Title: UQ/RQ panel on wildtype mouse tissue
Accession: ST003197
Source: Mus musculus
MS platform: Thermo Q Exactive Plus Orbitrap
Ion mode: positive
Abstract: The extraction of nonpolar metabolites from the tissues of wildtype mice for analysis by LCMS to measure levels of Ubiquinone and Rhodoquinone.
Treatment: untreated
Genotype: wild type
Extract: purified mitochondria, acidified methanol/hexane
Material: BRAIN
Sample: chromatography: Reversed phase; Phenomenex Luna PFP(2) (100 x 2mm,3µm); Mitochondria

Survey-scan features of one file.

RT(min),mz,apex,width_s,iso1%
2.66,813.701,2.0e5,2,-
2.67,856.584,4.6e5,8,-
2.67,789.642,2.1e5,2,-
2.77,812.544,3.5e5,8,-
2.78,788.542,2.4e5,8,-
2.86,733.604,2.4e5,5,-
2.88,733.624,2.5e5,2,-
2.89,812.593,4.0e5,12,-
2.90,652.536,4.9e5,111,-
2.95,874.488,2.1e5,98,-
2.96,813.546,2.2e5,1,-
2.97,812.547,3.9e5,12,-
2.98,813.529,1.9e5,1,78
3.13,836.541,1.1e7,115,-
3.17,837.544,5.7e6,115,31
3.24,651.533,9.6e5,114,-
3.27,859.526,4.0e5,107,-
3.28,839.548,4.2e5,107,-
3.37,858.520,6.3e5,105,-
3.60,813.531,2.8e5,38,-
3.65,840.562,3.1e5,102,44
3.70,789.546,2.0e5,52,-
3.75,788.541,3.9e5,55,-
3.86,818.566,2.5e5,40,55
3.89,859.535,2.2e5,6,-
3.91,854.566,3.5e5,8,51
3.91,766.549,3.1e5,205,-
3.92,926.757,5.7e5,14,57
3.92,655.563,3.7e5,36,42
3.93,806.568,1.8e7,12,51
3.93,832.583,7.3e6,12,50
3.93,834.599,5.5e6,12,46
3.93,804.552,1.9e6,6,53
3.93,788.623,1.9e6,11,43
3.93,756.554,1.6e6,6,40
3.93,706.538,1.6e6,13,43
3.93,815.701,1.2e6,16,56
3.93,830.564,5.7e5,6,49
3.93,790.568,4.3e5,3,-
3.93,856.582,2.9e5,7,-
